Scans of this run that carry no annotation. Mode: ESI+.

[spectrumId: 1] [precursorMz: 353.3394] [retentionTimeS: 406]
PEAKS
329.323[100%]
330.326[32%]
75.028[15%]
351.186[12%]
176.165[11%]
134.107[11%]
87.058[10%]
279.158[10%]
137.095[10%]
295.158[10%]

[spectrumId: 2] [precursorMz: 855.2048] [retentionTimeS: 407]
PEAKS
855.212[100%]
356.069[33%]
371.097[29%]
373.095[26%]
355.071[21%]
372.103[20%]
223.061[18%]
374.102[13%]
431.094[13%]
357.057[11%]

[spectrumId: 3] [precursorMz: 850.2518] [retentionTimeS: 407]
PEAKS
355.068[100%]
371.103[100%]
445.122[58%]
356.069[51%]
429.088[45%]
446.120[39%]
223.060[38%]
372.109[35%]
341.019[29%]
357.070[27%]

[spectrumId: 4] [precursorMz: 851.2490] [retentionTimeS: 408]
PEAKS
355.067[100%]
371.106[65%]
373.099[42%]
356.064[34%]
372.103[32%]
360.033[31%]
299.061[30%]
341.019[29%]
297.078[28%]
266.993[26%]

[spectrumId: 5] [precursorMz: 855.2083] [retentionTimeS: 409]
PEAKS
855.208[100%]
357.066[15%]
356.070[15%]
372.096[14%]
355.068[12%]
361.017[12%]
281.045[11%]
447.097[10%]
371.091[10%]
430.090[9%]

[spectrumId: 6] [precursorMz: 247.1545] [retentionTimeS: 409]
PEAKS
124.085[100%]
80.949[24%]
165.112[19%]
247.158[17%]
148.085[14%]
125.089[12%]
90.982[9%]
181.950[5%]
158.987[4%]
118.965[3%]

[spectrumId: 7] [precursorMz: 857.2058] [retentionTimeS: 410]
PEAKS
855.212[100%]
857.215[42%]
545.009[10%]
290.104[9%]
509.194[9%]
550.149[9%]
689.026[8%]
294.028[8%]
180.878[8%]
356.959[8%]

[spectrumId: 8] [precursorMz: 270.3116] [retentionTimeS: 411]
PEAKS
270.314[100%]
230.152[12%]
153.028[11%]
214.115[10%]
126.026[10%]
234.019[9%]
200.865[6%]
186.218[6%]

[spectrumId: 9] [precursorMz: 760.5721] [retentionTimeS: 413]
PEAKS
184.071[100%]
758.567[33%]
101.067[14%]
100.113[13%]
467.204[10%]
537.812[10%]
252.897[9%]
282.260[9%]
242.841[9%]
564.409[9%]

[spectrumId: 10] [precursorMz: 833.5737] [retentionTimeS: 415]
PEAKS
833.584[100%]
184.071[92%]
649.518[63%]
773.508[52%]
650.514[44%]
774.519[28%]
341.299[24%]
627.522[22%]
775.516[17%]
331.024[14%]

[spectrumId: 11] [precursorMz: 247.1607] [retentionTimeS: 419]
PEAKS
124.087[100%]
125.092[11%]
189.113[9%]
206.138[6%]
148.086[5%]
204.978[5%]
165.109[4%]
221.919[4%]

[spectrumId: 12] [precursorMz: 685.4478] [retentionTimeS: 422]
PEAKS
307.860[100%]
296.880[94%]
367.153[79%]
295.823[72%]
486.976[72%]
603.308[70%]
290.940[66%]
107.974[62%]
384.764[60%]
400.991[60%]

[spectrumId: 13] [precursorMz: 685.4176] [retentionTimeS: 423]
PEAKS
683.381[100%]
479.122[93%]
188.118[88%]
387.952[81%]
516.124[77%]
166.929[74%]
286.905[74%]
356.907[74%]
521.770[74%]
471.253[72%]

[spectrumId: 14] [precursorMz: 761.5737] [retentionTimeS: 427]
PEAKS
184.071[100%]
216.924[19%]
759.582[19%]
758.573[10%]
198.860[9%]
262.007[8%]
453.243[8%]
353.256[8%]
523.412[7%]
704.568[7%]

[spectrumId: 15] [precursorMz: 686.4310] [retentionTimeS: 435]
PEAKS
686.435[100%]
381.261[20%]
495.032[19%]
226.948[17%]
351.764[16%]
233.908[15%]
406.293[15%]
237.108[15%]
419.235[15%]
528.907[15%]

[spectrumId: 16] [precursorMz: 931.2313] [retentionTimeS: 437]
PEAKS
929.232[100%]
931.220[61%]
929.644[13%]
402.841[12%]
761.968[12%]
845.521[11%]
915.982[10%]
290.954[9%]
216.922[8%]
247.928[8%]

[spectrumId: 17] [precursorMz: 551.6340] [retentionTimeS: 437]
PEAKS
551.631[100%]
158.962[18%]
213.009[10%]
91.041[9%]
487.418[9%]
162.012[9%]
415.829[9%]
82.945[8%]
218.908[8%]
184.885[8%]

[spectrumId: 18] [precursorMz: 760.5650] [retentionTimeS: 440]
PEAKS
184.073[100%]
758.571[11%]
101.070[10%]
125.000[7%]
701.575[6%]
757.619[5%]
293.874[5%]
213.111[4%]
720.919[4%]
424.970[4%]

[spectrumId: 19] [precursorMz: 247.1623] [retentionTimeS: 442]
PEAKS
124.085[100%]
148.086[12%]
80.949[6%]
107.062[4%]
192.959[3%]
125.081[3%]
108.986[3%]
188.120[3%]

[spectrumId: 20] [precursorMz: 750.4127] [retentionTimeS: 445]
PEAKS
709.382[100%]
711.383[66%]
710.378[33%]
712.391[29%]
216.927[23%]
695.369[19%]
489.193[18%]
693.349[17%]
226.949[16%]
387.210[14%]

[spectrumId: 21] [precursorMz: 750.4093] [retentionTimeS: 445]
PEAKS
709.385[100%]
710.398[48%]
711.376[30%]
216.918[18%]
712.378[17%]
218.918[12%]
333.070[9%]
184.072[8%]
431.117[8%]
570.475[7%]

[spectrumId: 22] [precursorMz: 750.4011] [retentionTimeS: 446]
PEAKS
709.383[100%]
711.376[53%]
710.383[36%]
712.380[22%]
158.967[16%]
90.976[16%]
693.346[16%]
218.921[13%]
226.958[10%]
521.148[8%]

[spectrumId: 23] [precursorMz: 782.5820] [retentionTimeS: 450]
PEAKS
146.980[100%]
184.073[73%]
599.498[57%]
723.498[52%]
577.523[25%]
780.579[20%]
86.100[18%]
590.689[17%]
681.731[16%]
109.102[15%]

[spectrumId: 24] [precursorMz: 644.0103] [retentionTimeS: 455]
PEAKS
644.011[100%]
230.888[16%]
540.302[13%]
574.837[8%]
156.888[7%]
508.254[7%]
351.786[7%]
515.704[7%]
245.885[6%]
407.818[6%]

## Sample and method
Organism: Homo sapiens
Acquired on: maXis
Study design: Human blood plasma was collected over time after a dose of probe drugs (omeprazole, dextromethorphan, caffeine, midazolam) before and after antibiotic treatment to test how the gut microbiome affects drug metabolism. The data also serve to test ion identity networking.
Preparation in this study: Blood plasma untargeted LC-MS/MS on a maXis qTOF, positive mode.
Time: 060 min after dosing
Method: LC-MS/MS positive mode maXis
Material: blood plasma
Clinical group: before antibiotics
Treatment: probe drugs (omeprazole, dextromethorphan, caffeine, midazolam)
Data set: INN - Drug Metabolism Blood
